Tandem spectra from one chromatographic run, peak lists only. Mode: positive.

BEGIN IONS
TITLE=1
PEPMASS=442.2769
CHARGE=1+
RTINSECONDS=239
58.0661 3
72.0818 84
84.0820 6
86.0975 4
100.0770 6
107.0507 96
112.1135 4
149.0618 14
205.1365 23
206.1204 99
220.1359 6
276.2102 3
277.1948 5
294.2220 3
425.2483 8
442.2758 100
END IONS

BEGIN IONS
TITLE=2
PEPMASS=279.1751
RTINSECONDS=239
57.0709 4
86.0976 29
103.0556 4
108.0458 5
120.0825 100
121.0299 4
124.0884 5
149.0255 79
201.0493 13
204.0465 5
219.0598 18
279.1728 6
END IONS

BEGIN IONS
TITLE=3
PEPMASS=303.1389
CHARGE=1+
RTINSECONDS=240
86.0977 11
87.1010 3
138.0932 3
143.1199 6
173.0733 6
180.1044 6
201.1409 8
212.1098 5
214.1126 3
229.1364 33
248.0021 3
257.1319 100
259.1475 6
285.1269 6
303.1386 25
END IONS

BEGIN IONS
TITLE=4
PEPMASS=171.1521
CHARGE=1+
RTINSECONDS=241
55.0553 28
69.0709 6
72.0454 100
72.0818 5
79.0551 3
83.0866 36
86.0980 4
89.0722 98
89.9412 13
93.0713 5
100.1134 5
102.9770 3
103.8670 3
107.0867 4
107.9522 4
111.0457 5
111.0819 20
125.0980 11
130.9683 7
148.9789 11
153.0933 5
171.1515 100
END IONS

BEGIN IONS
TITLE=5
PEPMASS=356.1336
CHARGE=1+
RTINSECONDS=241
70.0663 3
76.0227 13
84.0454 4
84.0820 5
86.0611 6
86.0977 6
88.0770 12
110.0724 5
115.0403 3
118.0335 6
122.0289 58
124.0775 10
132.0131 9
146.0296 4
148.0415 31
164.0398 100
214.1106 4
232.1213 4
320.1369 6
END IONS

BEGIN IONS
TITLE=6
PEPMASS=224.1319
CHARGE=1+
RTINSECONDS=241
58.0662 16
60.0818 11
77.0396 3
79.0554 27
91.0556 20
93.0712 76
95.0503 5
113.9651 4
119.0507 11
121.0666 23
155.9769 3
165.0570 37
200.9748 3
224.1311 100
END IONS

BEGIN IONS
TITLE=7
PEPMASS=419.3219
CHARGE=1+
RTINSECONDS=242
57.0709 46
70.0660 3
71.0865 100
85.1023 54
86.0976 7
121.0299 4
127.1491 5
149.0254 80
211.8674 3
END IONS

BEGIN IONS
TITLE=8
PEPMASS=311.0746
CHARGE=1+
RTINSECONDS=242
76.0226 19
92.0509 8
95.0508 3
105.0021 4
118.0338 11
120.0460 15
122.0287 100
132.0128 4
146.0286 9
148.0414 69
164.0399 76
185.9629 4
197.9139 3
255.8195 3
293.1528 4
END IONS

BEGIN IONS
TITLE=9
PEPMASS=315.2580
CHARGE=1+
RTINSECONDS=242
55.0552 13
57.0708 7
67.0552 7
69.0709 37
79.0554 11
81.0711 29
83.0506 8
93.0712 35
95.0867 15
97.0662 15
97.1025 14
107.0870 9
111.1184 8
121.1029 56
131.0876 7
139.1138 55
149.0981 13
157.1248 5
185.1201 8
203.1307 100
259.1937 37
291.1316 6
END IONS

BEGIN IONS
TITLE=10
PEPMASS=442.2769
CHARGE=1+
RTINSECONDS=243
58.0660 3
72.0818 78
100.0771 9
102.0932 3
107.0506 84
112.1137 7
149.0620 20
205.1364 25
206.1203 100
220.1368 5
276.2107 5
277.1933 4
294.2214 4
425.2479 9
442.2756 93
END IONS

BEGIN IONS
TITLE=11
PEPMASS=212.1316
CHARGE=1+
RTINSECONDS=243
87.0453 4
96.0821 6
124.0775 100
126.0931 5
138.0933 25
166.1247 6
176.1100 3
194.1200 4
212.1312 20
END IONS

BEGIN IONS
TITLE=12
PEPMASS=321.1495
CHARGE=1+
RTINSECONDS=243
67.0553 7
94.0665 10
122.0618 29
124.0776 4
136.0777 64
138.0933 4
164.0729 100
182.0838 78
196.0994 4
END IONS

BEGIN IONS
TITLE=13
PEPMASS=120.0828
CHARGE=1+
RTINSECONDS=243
91.0557 5
93.0712 10
103.0558 38
120.0825 100
END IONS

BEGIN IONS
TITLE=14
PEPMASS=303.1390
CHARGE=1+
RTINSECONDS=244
79.0564 4
86.0976 13
132.9060 5
136.0777 12
137.0616 10
143.1204 7
157.8861 5
164.0731 11
180.1040 28
182.0838 6
201.1405 9
214.1249 5
228.0924 9
229.1361 37
243.1152 8
257.1318 100
259.1483 8
285.1285 10
303.1384 30
END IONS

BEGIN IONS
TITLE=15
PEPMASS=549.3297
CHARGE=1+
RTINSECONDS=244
55.0551 5
70.0663 15
81.0711 8
85.0663 6
86.0976 14
93.0711 7
105.0713 9
108.0128 10
126.0237 100
131.0875 6
145.1034 8
157.1036 7
159.1190 13
163.1135 6
171.1188 6
173.1352 6
209.1364 6
335.2408 9
353.2527 8
460.2559 18
478.2683 31
496.2780 17
END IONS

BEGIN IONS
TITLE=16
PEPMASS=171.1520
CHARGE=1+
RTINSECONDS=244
55.0553 30
69.0708 8
72.0454 100
79.0551 5
83.0865 34
86.0974 5
89.0722 87
89.9412 9
93.0712 13
95.9731 3
107.0870 7
111.0821 20
111.1249 3
125.0977 15
130.9679 8
148.9791 13
153.0928 4
171.1516 90
END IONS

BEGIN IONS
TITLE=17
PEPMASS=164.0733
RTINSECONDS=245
76.0228 5
91.0554 12
93.0710 5
119.0509 7
122.0287 6
136.0777 100
164.0728 18
END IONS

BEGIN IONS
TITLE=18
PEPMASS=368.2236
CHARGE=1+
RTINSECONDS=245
96.0823 4
124.0775 45
136.0777 41
164.0729 100
182.0837 96
305.1536 4
323.1651 6
END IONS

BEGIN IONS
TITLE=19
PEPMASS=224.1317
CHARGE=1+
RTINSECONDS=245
58.0662 14
60.0818 9
77.0396 5
79.0554 22
91.0555 21
93.0712 73
95.0504 6
103.0555 3
105.0459 3
113.9650 3
119.0510 7
121.0665 20
141.9610 3
155.9766 4
165.0571 38
177.9588 3
224.1313 100
END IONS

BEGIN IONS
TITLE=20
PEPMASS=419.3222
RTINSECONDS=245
57.0709 49
69.0710 3
70.0661 35
71.0866 100
84.0819 10
85.1024 49
86.0977 33
120.0825 76
121.0303 5
121.0854 6
127.1499 8
129.1046 6
130.0879 7
136.0779 14
149.0255 70
183.1517 9
193.1005 4
233.1677 19
234.1717 4
261.1618 4
289.1749 8
END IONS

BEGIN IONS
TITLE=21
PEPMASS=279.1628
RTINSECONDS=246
57.0708 5
86.0975 10
92.0507 4
120.0826 16
121.0301 5
124.0889 3
149.0254 100
173.0537 4
201.0492 14
204.0467 4
219.0598 20
END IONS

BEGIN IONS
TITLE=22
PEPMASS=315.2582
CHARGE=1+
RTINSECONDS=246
55.0552 13
67.0551 7
69.0708 27
79.0552 13
81.0710 30
83.0506 9
93.0711 26
95.0868 21
97.0663 11
97.1027 16
107.0871 12
111.1464 6
121.1029 57
131.0876 11
139.1137 52
149.0984 9
185.1196 8
203.1307 100
204.0172 5
224.8954 6
255.8388 5
259.1936 28
END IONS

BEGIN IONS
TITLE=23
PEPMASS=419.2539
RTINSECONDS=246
57.0709 54
70.0661 55
71.0866 100
84.0820 17
85.1023 51
86.0977 39
120.0825 89
121.0858 5
127.1498 6
129.1043 5
130.0885 7
136.0775 14
147.1157 3
149.0255 82
183.1523 13
193.1005 3
233.1676 24
234.1703 3
261.1629 4
289.1754 10
END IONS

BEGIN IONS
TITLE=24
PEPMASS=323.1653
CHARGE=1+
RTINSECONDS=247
96.0821 4
124.0774 34
136.0776 55
164.0728 100
182.0837 85
END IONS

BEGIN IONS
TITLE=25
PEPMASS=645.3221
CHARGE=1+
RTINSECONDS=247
124.0775 24
136.0776 34
164.0728 100
182.0837 97
305.1531 10
323.1642 12
END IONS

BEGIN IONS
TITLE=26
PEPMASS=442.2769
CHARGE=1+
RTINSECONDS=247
69.0721 4
72.0818 78
84.0818 4
86.0974 5
102.0925 5
107.0507 90
112.1137 5
121.0657 4
137.0612 6
149.0618 14
205.1363 18
206.1204 94
220.1356 7
223.0052 4
276.2106 6
277.1943 5
298.9561 4
425.2490 7
442.2748 100
END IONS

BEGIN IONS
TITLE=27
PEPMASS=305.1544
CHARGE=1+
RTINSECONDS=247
124.0774 9
136.0776 72
138.0932 10
164.0728 100
182.0838 50
245.1328 7
287.1425 13
305.1537 4
END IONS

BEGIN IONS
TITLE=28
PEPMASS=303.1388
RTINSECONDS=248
86.0976 7
120.0468 3
122.0615 5
124.0775 8
136.0777 5
137.0617 7
143.1199 7
180.1044 13
186.1177 4
201.1415 6
212.1099 4
229.1364 33
257.1317 100
259.1478 6
285.1265 14
303.1379 31
END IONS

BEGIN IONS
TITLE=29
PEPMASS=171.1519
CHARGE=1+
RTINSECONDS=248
55.0553 31
69.0709 7
72.0454 100
72.0817 5
81.0707 3
83.0866 45
86.0973 4
89.0721 95
89.9410 8
93.0711 7
100.1136 6
107.0870 9
111.0820 27
125.0980 19
130.9681 9
133.0892 3
148.9789 12
171.1515 98
END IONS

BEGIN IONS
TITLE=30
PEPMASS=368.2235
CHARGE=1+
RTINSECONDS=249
124.0774 21
136.0776 37
164.0728 100
182.0836 100
323.1644 4
END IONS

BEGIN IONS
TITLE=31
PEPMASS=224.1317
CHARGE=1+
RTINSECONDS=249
58.0661 16
60.0818 10
77.0395 6
79.0553 26
91.0555 19
93.0712 74
95.0504 5
103.0554 3
105.0461 2
113.9653 3
119.0507 7
121.0665 22
141.9609 3
155.9767 3
159.9718 4
165.0568 35
200.9750 4
224.1311 100
END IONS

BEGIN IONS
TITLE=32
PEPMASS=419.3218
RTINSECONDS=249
57.0709 51
70.0661 19
71.0865 100
78.0846 4
85.1023 56
86.0976 9
120.0824 33
121.0303 5
127.1500 9
130.0877 4
136.0780 4
149.0255 81
233.1676 6
END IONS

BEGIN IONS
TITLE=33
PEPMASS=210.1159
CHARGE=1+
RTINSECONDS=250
67.0551 6
74.0100 5
95.0867 15
96.0822 10
110.0622 9
123.0820 9
124.0773 100
138.0934 6
142.1302 5
164.1089 19
168.1045 7
192.1044 12
210.1144 34
END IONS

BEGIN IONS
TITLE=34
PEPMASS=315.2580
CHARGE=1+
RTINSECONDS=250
55.0552 15
67.0553 7
69.0709 29
79.0553 12
81.0709 24
93.0712 31
95.0870 19
97.0661 18
97.1027 18
107.0867 6
111.1190 11
121.1031 58
131.0874 12
139.1138 50
149.0985 15
167.1091 6
185.1198 15
203.1307 100
255.1056 12
259.1939 37
269.1021 7
297.1154 6
END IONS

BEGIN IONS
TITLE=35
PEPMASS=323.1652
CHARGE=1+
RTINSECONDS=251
96.0822 6
124.0775 34
136.0777 56
164.0728 100
182.0838 84
END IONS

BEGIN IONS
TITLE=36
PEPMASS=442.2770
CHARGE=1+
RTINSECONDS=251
70.0661 5
72.0817 75
84.0818 4
100.0768 5
107.0506 100
112.1135 3
124.0772 5
149.0618 12
205.1363 25
206.1203 82
220.1361 5
276.2103 7
277.1938 5
425.2513 5
442.2756 91
END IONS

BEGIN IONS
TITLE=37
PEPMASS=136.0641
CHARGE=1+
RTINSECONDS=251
60.9160 2
91.0555 32
93.0715 1
94.0412 1
94.0667 3
118.0669 15
119.0367 4
119.0507 4
136.0637 100
END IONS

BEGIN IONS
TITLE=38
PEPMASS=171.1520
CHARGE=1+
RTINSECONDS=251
55.0553 35
69.0709 7
72.0454 100
79.0438 3
83.0867 39
89.0722 96
89.9411 10
92.0840 3
93.0710 7
100.1133 5
107.0868 8
111.0820 30
125.0610 4
125.0978 18
130.9684 8
148.9789 11
153.0929 4
162.9246 4
171.1514 92
END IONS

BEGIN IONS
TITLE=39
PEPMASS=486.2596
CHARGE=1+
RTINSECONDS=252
58.9960 7
70.0662 17
72.0819 11
81.0709 10
85.0658 7
86.0976 21
101.0069 100
105.0719 8
120.0828 9
121.1027 7
131.0871 11
136.0774 6
143.0867 10
164.0728 9
171.1189 9
199.1505 7
209.1351 9
343.1754 9
379.1973 18
397.2094 46
468.2447 13
486.2576 72
END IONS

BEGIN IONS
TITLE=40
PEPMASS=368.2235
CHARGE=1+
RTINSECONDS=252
96.0822 3
124.0776 26
136.0777 32
164.0729 98
182.0838 100
323.1644 6
END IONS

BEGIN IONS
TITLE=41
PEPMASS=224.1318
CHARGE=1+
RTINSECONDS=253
58.0661 13
60.0818 9
71.0501 10
77.0395 3
79.0553 26
91.0555 22
93.0712 73
95.0505 5
99.0456 6
103.0556 3
113.9647 4
119.0512 9
121.0665 22
126.0237 18
141.9603 3
155.9771 6
164.0397 2
165.0569 37
200.9756 5
224.1312 100
END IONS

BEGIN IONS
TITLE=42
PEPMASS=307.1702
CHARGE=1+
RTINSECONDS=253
124.0775 9
126.0930 6
136.0777 55
138.0933 42
152.0727 15
164.0729 100
170.0834 6
182.0838 26
289.1593 4
307.1692 6
END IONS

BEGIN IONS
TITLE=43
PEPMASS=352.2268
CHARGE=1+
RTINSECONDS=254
60.0455 4
95.0871 5
120.0831 4
121.0299 6
124.0773 6
136.0775 37
138.0933 34
152.0726 16
164.0729 100
170.0832 4
179.0368 6
182.0503 4
182.0837 22
274.0960 8
289.1594 8
307.1694 36
END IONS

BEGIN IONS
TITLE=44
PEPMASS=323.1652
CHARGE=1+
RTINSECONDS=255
96.0821 4
124.0775 37
136.0777 58
164.0729 100
182.0838 86
END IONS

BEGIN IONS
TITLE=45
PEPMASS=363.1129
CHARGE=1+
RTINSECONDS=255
79.0555 8
91.0556 4
95.0503 8
107.0508 6
121.0666 17
124.0540 4
124.0781 3
125.0613 4
133.0303 4
135.0461 8
137.0613 7
149.0617 31
151.0412 100
153.0571 3
163.0414 5
165.0564 4
166.0648 6
167.0725 12
177.0569 11
178.0650 22
196.0755 16
313.0757 5
END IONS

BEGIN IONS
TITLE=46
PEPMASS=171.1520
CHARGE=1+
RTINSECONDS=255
55.0553 27
69.0709 5
72.0454 100
83.0503 4
83.0867 38
89.0722 92
89.9412 7
93.0713 5
100.1136 6
107.0871 6
111.0556 3
111.0825 17
125.0982 13
130.9687 4
142.1487 4
148.9790 9
171.1516 88
END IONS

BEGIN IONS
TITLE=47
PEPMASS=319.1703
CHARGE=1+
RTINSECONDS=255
56.0574 3
96.0820 4
124.0776 38
150.0935 100
166.9226 3
177.0805 4
178.0888 12
195.0921 19
196.0999 13
255.1136 3
274.1466 8
301.1591 19
319.1694 96
END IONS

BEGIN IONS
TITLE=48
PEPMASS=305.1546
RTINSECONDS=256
67.0553 4
91.0555 3
122.0618 13
124.0776 11
136.0777 100
138.0931 4
152.0731 13
164.0729 83
166.0882 8
182.0837 21
184.0993 5
287.1433 7
END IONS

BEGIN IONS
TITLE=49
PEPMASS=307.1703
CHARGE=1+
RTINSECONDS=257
124.0775 9
126.0933 6
136.0777 57
138.0933 40
152.0727 13
164.0729 100
170.0837 6
182.0838 28
289.1581 3
307.1695 4
END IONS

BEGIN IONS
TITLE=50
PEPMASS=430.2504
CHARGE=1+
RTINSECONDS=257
55.0190 5
67.0553 5
70.0660 3
79.0555 4
81.0710 37
84.0820 20
86.0975 11
87.0453 6
95.0870 5
99.0455 43
102.0927 29
115.0407 31
123.1187 42
159.0676 61
176.0941 6
203.9497 4
216.1261 100
242.1425 4
255.1612 3
430.2479 58
END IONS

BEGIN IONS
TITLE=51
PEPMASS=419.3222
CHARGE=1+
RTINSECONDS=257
57.0710 52
70.8878 4
71.0866 100
85.1024 56
86.0976 4
127.1500 6
149.0255 81
233.1670 4
END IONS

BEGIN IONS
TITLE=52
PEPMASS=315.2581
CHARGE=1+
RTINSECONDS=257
55.0553 15
57.0710 9
67.0553 13
69.0710 31
79.0552 9
81.0708 32
93.0711 26
95.0870 15
97.0663 11
97.1026 20
107.0870 15
111.1184 16
119.0880 5
121.1030 55
131.0876 7
139.1133 51
149.0975 11
157.1247 6
185.1197 15
203.1306 100
259.1939 45
END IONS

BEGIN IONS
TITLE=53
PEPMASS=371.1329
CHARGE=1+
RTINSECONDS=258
106.0667 10
148.0778 22
166.0887 100
273.1634 4
291.1743 12
END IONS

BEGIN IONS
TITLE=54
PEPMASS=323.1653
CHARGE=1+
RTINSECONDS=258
96.0822 6
124.0775 42
136.0777 54
164.0729 100
182.0838 87
END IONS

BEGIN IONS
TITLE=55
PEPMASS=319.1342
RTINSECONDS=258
96.0821 9
108.0823 9
124.0776 49
132.0829 3
136.0778 14
150.0935 100
152.0730 15
164.0730 5
166.0886 6
178.0893 14
194.0843 13
195.0920 22
196.0996 30
213.1051 4
226.0761 5
241.1005 12
256.1002 5
259.1487 4
283.1107 13
301.1234 6
301.1587 25
302.1070 4
END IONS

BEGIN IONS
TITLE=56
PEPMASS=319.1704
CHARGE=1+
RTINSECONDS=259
96.0820 8
108.0820 13
124.0776 53
132.0830 4
136.0780 16
148.0780 4
150.0936 97
152.0729 26
164.0734 4
166.0886 12
178.0886 12
194.0840 20
195.0918 28
196.0999 38
226.0767 7
241.1004 14
256.0996 5
259.1464 5
283.1106 14
301.1228 6
301.1568 25
319.1695 100
END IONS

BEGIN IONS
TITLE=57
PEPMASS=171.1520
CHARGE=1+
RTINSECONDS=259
55.0553 29
69.0707 5
72.0454 100
79.0555 3
83.0866 35
89.0722 93
89.9411 7
100.1137 4
107.0870 7
111.0821 14
125.0976 9
130.9682 6
142.0676 3
148.9795 10
171.1514 91
END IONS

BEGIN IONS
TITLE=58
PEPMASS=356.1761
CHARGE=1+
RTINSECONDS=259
96.0822 4
110.0615 23
124.0775 85
125.0854 100
126.0932 11
140.1086 7
153.0841 4
210.1152 28
212.1306 8
338.1639 34
356.1748 13
END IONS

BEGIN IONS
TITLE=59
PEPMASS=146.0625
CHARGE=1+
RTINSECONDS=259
72.0818 3
91.0555 12
100.1134 5
118.0668 100
123.9661 12
146.0621 31
END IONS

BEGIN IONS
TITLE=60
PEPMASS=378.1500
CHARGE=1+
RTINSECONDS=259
65.0797 4
69.0709 3
72.0817 7
86.0975 16
118.0669 17
120.0825 27
126.0934 6
130.0671 66
132.0463 14
142.0674 6
144.0828 18
145.0780 15
146.0620 62
170.0625 39
174.0575 69
188.0732 100
205.0998 37
217.0998 9
233.1684 7
END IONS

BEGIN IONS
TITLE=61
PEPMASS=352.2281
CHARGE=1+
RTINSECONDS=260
124.0775 20
126.0931 6
136.0777 41
138.0934 36
152.0729 14
164.0729 100
166.0885 7
182.0838 25
184.0994 8
289.1584 17
307.1693 25
END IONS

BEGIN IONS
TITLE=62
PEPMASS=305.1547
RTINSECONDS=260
55.0266 3
67.0554 10
94.0664 10
113.0616 8
122.0619 43
124.0773 10
136.0777 90
138.0933 19
152.0726 14
164.0729 100
166.0882 22
182.0842 38
184.0994 13
281.1318 4
287.1432 12
305.1520 5
END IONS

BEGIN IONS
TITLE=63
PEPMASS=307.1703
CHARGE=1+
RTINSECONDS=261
96.0821 4
124.0775 28
126.0933 5
136.0777 60
138.0933 45
152.0727 14
164.0729 100
166.0886 10
170.0836 4
182.0837 25
184.0995 6
289.1583 4
END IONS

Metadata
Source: Mus musculus
Instrument: Q Exactive
Title: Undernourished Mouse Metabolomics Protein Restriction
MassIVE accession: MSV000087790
